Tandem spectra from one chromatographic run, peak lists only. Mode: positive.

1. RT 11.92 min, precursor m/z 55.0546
{"peak_list": [[55.055,100],[53.039,37],[53.003,18],[51.023,1]]}

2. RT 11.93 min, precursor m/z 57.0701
{"peak_list": [[53.003,100]]}

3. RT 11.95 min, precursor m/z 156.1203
{"peak_list": [[105.073,100],[133.104,36],[77.042,10],[113.964,9],[93.037,9],[132.976,7],[114.966,5],[72.937,5],[107.106,4]]}

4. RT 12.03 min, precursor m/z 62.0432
{"peak_list": [[62.043,100],[59.521,5],[59.432,3]]}

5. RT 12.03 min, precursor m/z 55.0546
{"peak_list": [[55.055,100],[53.039,38],[53.003,19],[51.023,1]]}

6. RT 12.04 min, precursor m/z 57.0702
{"peak_list": [[53.003,100]]}

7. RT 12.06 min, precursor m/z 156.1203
{"peak_list": [[105.073,100],[133.104,31],[132.976,10],[72.937,10],[93.037,9],[114.966,9],[77.042,7],[113.964,6],[113.867,4],[66.025,4],[131.974,4],[73.938,4],[70.029,4],[81.101,3]]}

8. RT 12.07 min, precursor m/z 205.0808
{"peak_list": [[205.081,100],[62.982,59],[149.024,27],[182.066,14],[200.077,13],[104.992,9],[187.113,6]]}

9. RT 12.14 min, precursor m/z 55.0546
{"peak_list": [[55.055,100],[53.039,38],[53.003,18],[51.023,2],[53.075,1]]}

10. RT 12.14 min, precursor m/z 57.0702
{"peak_list": [[53.003,100]]}

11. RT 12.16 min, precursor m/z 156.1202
{"peak_list": [[105.073,100],[133.104,45],[132.976,8],[77.042,8],[114.966,7],[72.937,7],[113.963,7],[131.974,6],[93.037,5]]}

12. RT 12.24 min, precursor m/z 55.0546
{"peak_list": [[55.055,100],[53.039,40],[53.003,17],[51.023,1]]}

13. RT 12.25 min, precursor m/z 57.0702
{"peak_list": [[53.002,100]]}

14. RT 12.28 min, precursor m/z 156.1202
{"peak_list": [[105.073,100],[128.008,89],[133.104,40],[77.042,12],[72.937,9],[132.976,8],[90.948,8],[93.037,8],[114.965,8],[113.964,7],[131.975,7],[121.067,6],[156.121,5],[90.034,4],[72.045,4],[153.106,4]]}

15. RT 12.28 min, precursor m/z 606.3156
{"peak_list": [[184.073,100],[104.107,64],[606.316,31],[570.340,8],[552.331,5],[588.306,5],[86.096,5],[563.176,5],[60.081,1],[125.000,1],[588.819,1],[423.270,1],[534.315,1]]}

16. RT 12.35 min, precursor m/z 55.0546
{"peak_list": [[55.055,100],[53.039,39],[53.003,20],[51.023,3]]}

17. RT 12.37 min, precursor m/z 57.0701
{"peak_list": [[53.003,100]]}

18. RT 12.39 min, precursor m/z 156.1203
{"peak_list": [[105.073,100],[133.105,29],[77.042,11],[113.963,8],[72.937,5],[93.037,5],[114.966,5],[132.976,5],[92.078,4],[121.068,4],[131.974,4],[73.938,3],[115.964,3],[100.076,3],[71.022,3],[108.110,3],[112.921,3],[71.962,3]]}

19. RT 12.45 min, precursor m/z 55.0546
{"peak_list": [[55.055,100],[53.039,39],[53.003,18],[51.023,3],[52.960,1]]}

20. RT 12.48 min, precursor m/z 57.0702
{"peak_list": [[53.003,100]]}

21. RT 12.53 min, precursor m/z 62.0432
{"peak_list": [[62.043,100],[59.521,4],[56.483,4]]}

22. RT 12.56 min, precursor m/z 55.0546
{"peak_list": [[55.055,100],[53.039,37],[53.003,19],[51.023,2]]}

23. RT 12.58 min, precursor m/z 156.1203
{"peak_list": [[105.073,100],[133.104,34],[114.128,16],[77.042,10],[113.964,6],[92.078,6],[93.037,6],[131.974,6],[115.094,6],[114.965,5],[72.937,5],[92.083,4],[90.948,4],[123.083,4],[132.977,3],[121.067,3],[95.929,3]]}

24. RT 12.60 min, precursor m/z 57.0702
{"peak_list": [[53.003,100]]}

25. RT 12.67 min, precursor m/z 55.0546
{"peak_list": [[55.055,100],[53.039,33],[53.003,19],[51.023,1],[52.068,1]]}

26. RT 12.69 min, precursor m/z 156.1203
{"peak_list": [[105.073,100],[133.104,42],[77.042,11],[72.937,7],[114.967,6],[113.964,6],[121.068,6],[123.083,5],[93.037,5],[110.096,4],[87.062,4],[92.082,4],[132.976,3],[111.871,3],[90.948,3]]}

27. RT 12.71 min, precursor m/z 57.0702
{"peak_list": [[53.003,100]]}

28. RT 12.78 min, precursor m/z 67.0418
{"peak_list": [[65.039,100],[62.924,17],[63.188,15]]}

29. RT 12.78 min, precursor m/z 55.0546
{"peak_list": [[55.055,100],[53.039,39],[53.003,20],[51.023,2]]}

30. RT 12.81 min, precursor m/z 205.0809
{"peak_list": [[205.081,100],[149.023,18],[182.066,6],[200.077,5],[113.964,5],[62.982,4],[114.094,3],[85.077,3]]}

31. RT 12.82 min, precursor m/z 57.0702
{"peak_list": [[53.003,100]]}

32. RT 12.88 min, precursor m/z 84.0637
{"peak_list": [[56.050,100],[53.003,24]]}

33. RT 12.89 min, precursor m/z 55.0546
{"peak_list": [[55.055,100],[53.039,38],[53.003,19],[51.023,2]]}

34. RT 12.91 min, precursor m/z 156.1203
{"peak_list": [[105.073,100],[133.104,35],[77.042,11],[113.964,10],[114.967,6],[93.036,5],[72.937,5],[131.974,5],[90.947,4],[92.079,4],[132.977,4],[73.937,3],[91.948,3],[110.915,3],[62.990,2],[115.964,2],[57.893,2]]}

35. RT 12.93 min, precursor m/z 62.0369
{"peak_list": [[62.037,100],[51.574,5],[55.809,5],[60.432,5]]}

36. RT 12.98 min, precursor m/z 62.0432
{"peak_list": [[62.043,100],[51.041,4],[50.071,3]]}

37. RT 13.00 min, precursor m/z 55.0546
{"peak_list": [[55.055,100],[53.039,40],[53.003,20],[51.023,1]]}

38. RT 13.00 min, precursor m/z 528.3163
{"peak_list": [[299.237,100],[184.073,49],[281.226,41],[335.258,20],[317.247,19],[104.107,6],[253.195,5],[85.065,4],[92.080,4],[111.080,4],[299.271,3],[141.018,3],[257.226,3],[149.132,2],[189.126,2],[73.028,2],[133.086,2],[299.202,2],[255.211,2],[155.098,2],[191.133,2],[91.096,2]]}

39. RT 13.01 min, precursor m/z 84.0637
{"peak_list": [[56.050,100],[56.052,16]]}

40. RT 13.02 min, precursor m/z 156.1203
{"peak_list": [[105.073,100],[133.104,41],[77.042,10],[113.964,9],[72.937,7],[132.976,6],[114.966,5],[93.036,5],[131.974,5],[121.068,4],[123.084,4],[90.948,4],[87.062,3],[73.937,3],[80.036,3],[62.053,2]]}

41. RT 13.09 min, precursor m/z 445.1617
{"peak_list": [[142.939,100],[409.220,13],[407.200,4],[184.074,2],[391.208,2],[160.949,1]]}

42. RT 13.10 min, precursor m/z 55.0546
{"peak_list": [[55.055,100],[53.039,37],[53.003,18],[51.023,2]]}

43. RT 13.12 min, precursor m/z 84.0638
{"peak_list": [[56.050,100],[67.648,16],[55.414,15],[52.458,15],[77.762,14]]}

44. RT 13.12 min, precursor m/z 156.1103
{"peak_list": [[105.073,100],[133.104,37],[96.089,21],[113.964,13],[114.965,12],[72.937,11],[110.104,9],[132.976,8],[77.042,7],[90.948,7],[131.974,7],[68.058,6],[93.037,6],[72.089,6],[71.086,5],[138.100,5],[55.055,4],[100.084,4],[72.052,4],[94.073,4],[85.029,4],[86.032,4]]}

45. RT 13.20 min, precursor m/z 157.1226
{"peak_list": [[115.964,100],[133.975,48],[74.938,23],[92.948,18],[105.073,4],[110.959,3],[116.972,3],[129.070,3],[69.070,2],[113.107,2],[93.070,2],[131.974,2],[97.101,2],[106.077,2],[113.963,2],[134.107,2],[142.078,2],[57.935,1],[111.117,1]]}

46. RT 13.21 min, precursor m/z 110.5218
{"peak_list": [[87.004,100],[97.010,33],[88.004,28],[96.009,25],[77.999,6],[72.937,4],[90.948,4],[106.015,3],[108.958,2],[108.028,2],[83.049,2],[55.054,1],[67.054,1],[69.070,1],[99.013,1],[105.015,1]]}

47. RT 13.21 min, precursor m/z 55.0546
{"peak_list": [[55.055,100],[53.039,39],[53.003,21],[51.023,1],[50.077,1]]}

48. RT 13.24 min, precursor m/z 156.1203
{"peak_list": [[105.073,100],[133.104,36],[114.966,31],[113.964,30],[72.937,24],[132.976,24],[131.974,23],[90.948,18],[73.938,13],[77.042,10],[91.948,7],[93.037,5],[108.958,4],[121.068,4],[123.084,3],[87.062,2],[115.094,2],[92.080,2],[128.089,2],[151.114,1],[143.064,1],[59.031,1]]}

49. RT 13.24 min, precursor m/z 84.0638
{"peak_list": [[56.050,100],[68.943,28],[58.892,24],[59.924,23]]}

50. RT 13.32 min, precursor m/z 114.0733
{"peak_list": [[72.937,100],[90.948,53],[108.958,12],[91.057,10],[73.047,3],[72.081,2],[55.935,1]]}

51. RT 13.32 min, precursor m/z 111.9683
{"peak_list": [[98.007,100],[89.002,97],[70.942,87],[88.952,54],[107.013,16],[106.963,14],[111.968,13],[97.009,10],[88.004,9],[110.025,5],[79.996,4],[59.930,4],[68.050,3],[84.081,3],[95.060,2]]}

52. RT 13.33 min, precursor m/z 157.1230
{"peak_list": [[115.964,100],[133.975,47],[74.938,26],[92.948,16],[69.070,7],[110.959,4],[157.122,3],[93.070,3],[139.111,3],[105.073,3],[55.055,3],[97.101,3],[83.049,3],[116.971,3],[97.065,2],[113.964,2],[57.935,2],[95.086,2],[121.101,2],[79.054,2],[81.070,2],[113.107,2]]}

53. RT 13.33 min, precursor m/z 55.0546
{"peak_list": [[55.055,100],[53.039,40],[53.003,21],[51.023,1],[52.019,1]]}

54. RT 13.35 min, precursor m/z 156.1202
{"peak_list": [[105.073,100],[133.104,34],[113.964,31],[72.937,28],[114.966,28],[132.976,24],[131.974,23],[90.948,15],[73.938,13],[77.042,10],[91.948,7],[93.037,6],[108.958,4],[121.068,4],[123.083,3],[128.089,2],[87.062,2],[81.000,2],[115.964,2],[109.959,2],[115.094,2],[147.120,2]]}

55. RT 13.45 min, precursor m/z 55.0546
{"peak_list": [[55.055,100],[53.039,38],[53.003,19],[51.024,1]]}

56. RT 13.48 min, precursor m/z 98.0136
{"peak_list": [[87.004,100],[72.937,58],[96.009,38],[56.943,38],[90.948,21],[55.935,8],[70.065,8],[77.999,5]]}

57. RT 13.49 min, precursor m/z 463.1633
{"peak_list": [[463.161,100],[391.208,99],[427.185,86],[184.073,31],[373.198,15],[427.263,13],[425.169,6],[92.081,5],[389.192,5],[81.070,3],[92.034,3],[95.086,3],[418.995,3],[352.264,3],[123.081,3],[143.086,3],[100.013,2],[63.902,2],[52.077,2]]}

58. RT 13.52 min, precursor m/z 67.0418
{"peak_list": [[65.039,100],[53.003,33]]}

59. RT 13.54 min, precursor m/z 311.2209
{"peak_list": [[311.219,100],[293.212,45],[275.200,24],[99.080,9],[139.111,8],[159.117,8],[83.086,7],[55.055,6],[119.085,6],[92.082,6],[151.112,5],[121.101,5],[247.206,5],[107.048,4],[71.086,4],[95.086,4],[195.953,4],[69.070,4],[111.044,4],[109.102,4]]}

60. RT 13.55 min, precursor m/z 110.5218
{"peak_list": [[87.004,100],[88.004,30],[97.010,30],[96.009,21],[77.999,5],[72.937,4],[106.015,4],[90.948,3],[108.028,3],[108.958,2],[78.998,1]]}

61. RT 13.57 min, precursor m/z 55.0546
{"peak_list": [[55.055,100],[53.039,39],[53.003,21],[51.023,2]]}

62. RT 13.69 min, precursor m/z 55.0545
{"peak_list": [[55.055,100],[53.039,38],[53.003,18],[51.023,1]]}

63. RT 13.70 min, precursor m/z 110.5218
{"peak_list": [[87.004,100],[97.010,41],[88.004,35],[96.009,22],[106.015,5],[72.937,5],[77.999,4],[90.948,4],[108.028,3],[108.958,2],[93.004,1]]}

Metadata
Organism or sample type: Homo sapiens
Method: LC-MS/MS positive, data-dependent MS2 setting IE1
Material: cord serum
Data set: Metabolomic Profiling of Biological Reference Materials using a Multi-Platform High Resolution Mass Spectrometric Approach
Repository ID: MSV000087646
